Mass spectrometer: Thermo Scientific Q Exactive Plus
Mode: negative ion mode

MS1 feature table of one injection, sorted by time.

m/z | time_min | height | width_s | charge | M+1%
413.1646 | 11.79 | 1.4e5 | 3 | - | -
478.3180 | 11.81 | 8.3e5 | 3 | 1 | 27
537.3263 | 11.81 | 6.5e5 | 4 | 1 | 42
975.4467 | 11.81 | 4.2e5 | 3 | 1 | 48
519.3451 | 11.81 | 4.1e5 | 2 | 1 | 32
505.3295 | 11.81 | 2.4e5 | 2 | - | -
583.2953 | 11.81 | 1.8e5 | 3 | 1 | 29
315.0881 | 11.81 | 1.7e5 | 3 | - | -
677.3579 | 11.81 | 9.4e4 | 4 | 1 | 33
559.3301 | 11.81 | 9.0e4 | 2 | - | -
89.0245 | 11.82 | 9.4e5 | 30 | - | -
403.2495 | 11.82 | 4.1e5 | 3 | 1 | 28
1019.4748 | 11.82 | 3.5e5 | 3 | 1 | 51
357.2764 | 11.82 | 3.3e5 | 3 | - | -
454.2274 | 11.82 | 3.2e5 | 3 | 1 | 26
167.1444 | 11.82 | 2.7e5 | 3 | - | -
524.3427 | 11.82 | 1.9e5 | 3 | 1 | 39
229.1449 | 11.82 | 1.8e5 | 3 | - | -
449.2552 | 11.82 | 1.7e5 | 5 | 1 | 21
811.3274 | 11.82 | 1.0e5 | 3 | 1 | 39
570.3442 | 11.83 | 1.0e6 | 2 | 1 | 36
1063.5026 | 11.83 | 2.6e5 | 4 | 1 | 54
511.2744 | 11.83 | 1.1e5 | 4 | - | -
146.9389 | 11.84 | 6.8e5 | 20 | 1 | 3
483.3334 | 11.84 | 4.3e5 | 3 | 1 | 30
1107.5095 | 11.84 | 2.2e5 | 3 | 1 | 53
462.3232 | 11.84 | 1.2e5 | 3 | 1 | 32
607.3136 | 11.84 | 8.9e4 | 6 | 1 | 41
380.1906 | 11.85 | 6.6e5 | 3 | 1 | 21
315.0643 | 11.85 | 5.4e5 | 3 | 1 | 10
517.2087 | 11.85 | 3.4e5 | 3 | 1 | 28
469.2272 | 11.85 | 2.9e5 | 3 | 1 | 21
327.2182 | 11.85 | 1.7e5 | 5 | 1 | 21
1151.5366 | 11.85 | 1.6e5 | 3 | 1 | 56
345.2651 | 11.85 | 1.2e5 | 3 | 1 | 20
1195.5638 | 11.85 | 1.0e5 | 4 | 1 | 56
400.0809 | 11.85 | 9.0e4 | 3 | - | -
453.2870 | 11.86 | 4.9e5 | 3 | - | -
395.1902 | 11.86 | 3.5e5 | 3 | 1 | 23
463.3072 | 11.86 | 1.3e5 | 3 | - | -
357.1835 | 11.86 | 1.2e5 | 4 | 2 | 35
508.3286 | 11.86 | 9.1e4 | 3 | - | -
495.3334 | 11.87 | 1.1e6 | 3 | 1 | 30
535.2742 | 11.87 | 3.1e5 | 3 | 1 | 35
554.3488 | 11.87 | 1.5e5 | 3 | - | -
187.1343 | 11.87 | 1.3e5 | 3 | - | -
486.2017 | 11.87 | 1.0e5 | 4 | 1 | 33
440.2652 | 11.87 | 9.5e4 | 4 | - | -
624.3192 | 11.87 | 9.0e4 | 3 | - | -
418.2141 | 11.88 | 9.3e5 | 4 | 1 | 29
423.2758 | 11.88 | 2.6e5 | 3 | 1 | 23
462.2040 | 11.88 | 1.0e5 | 3 | - | -
146.9661 | 11.90 | 8.5e5 | 4 | - | -
408.2971 | 11.90 | 2.9e5 | 2 | 1 | 22
599.2519 | 11.90 | 2.0e5 | 3 | 1 | 38
452.3233 | 11.90 | 1.5e5 | 2 | - | -
301.1198 | 11.90 | 1.5e5 | 2 | - | -
473.1095 | 11.90 | 1.0e5 | 3 | - | -
497.3495 | 11.91 | 4.6e5 | 5 | 1 | 32
327.2658 | 11.91 | 3.1e5 | 2 | 1 | 21
481.3177 | 11.91 | 3.4e5 | 9 | 1 | 30
331.2494 | 11.91 | 2.7e5 | 3 | 1 | 19
290.1978 | 11.91 | 1.5e5 | 7 | 1 | 18
559.3307 | 11.91 | 1.1e5 | 6 | 1 | 36
729.3711 | 11.93 | 3.9e5 | 3 | 1 | 42
633.2936 | 11.93 | 1.9e5 | 3 | 1 | 38
187.8614 | 11.94 | 7.1e5 | 30 | - | -
214.8804 | 11.94 | 4.8e5 | 3 | - | -
189.8584 | 11.94 | 4.3e5 | 30 | - | -
197.8082 | 11.94 | 1.8e5 | 3 | - | -
195.8111 | 11.94 | 1.4e5 | 3 | - | -
216.8773 | 11.94 | 1.4e5 | 4 | - | -
550.3218 | 11.94 | 1.3e5 | 2 | 1 | 40
141.8682 | 11.94 | 1.2e5 | 30 | - | -
418.2637 | 11.94 | 1.1e5 | 3 | - | -
241.8993 | 11.94 | 1.1e5 | 3 | - | -
539.2305 | 11.95 | 1.6e5 | 3 | 1 | 33
554.3165 | 11.95 | 9.6e4 | 3 | 1 | 32
242.0827 | 11.96 | 3.1e5 | 3 | 1 | 15
387.2870 | 11.97 | 1.1e6 | 2 | 1 | 21
193.0873 | 11.97 | 2.4e5 | 3 | - | -
227.1293 | 11.97 | 1.4e5 | 4 | - | -
492.3337 | 11.97 | 1.3e5 | 2 | 1 | 39
101.9810 | 11.97 | 8.3e5 | 14 | - | -
494.2304 | 11.97 | 7.1e5 | 3 | 1 | 30
402.2866 | 11.97 | 4.7e5 | 3 | 1 | 23
419.2770 | 11.97 | 4.3e5 | 3 | 1 | 20
124.0017 | 11.97 | 3.7e5 | 9 | - | -
84.0091 | 11.97 | 3.2e5 | 6 | - | -
441.2977 | 11.97 | 3.2e5 | 3 | - | -
483.3337 | 11.97 | 2.4e5 | 3 | 1 | 28
84.9908 | 11.97 | 2.3e5 | 20 | - | -
313.2391 | 11.97 | 1.9e5 | 3 | - | -
168.9870 | 11.97 | 1.8e5 | 14 | - | -
191.0078 | 11.97 | 1.6e5 | 13 | - | -
448.2246 | 11.97 | 1.6e5 | 3 | 1 | 27
129.9759 | 11.97 | 1.5e5 | 23 | - | -
102.9489 | 11.97 | 1.5e5 | 40 | - | -
463.3074 | 11.97 | 1.0e5 | 4 | - | -
165.8921 | 11.97 | 1.0e5 | 14 | - | -
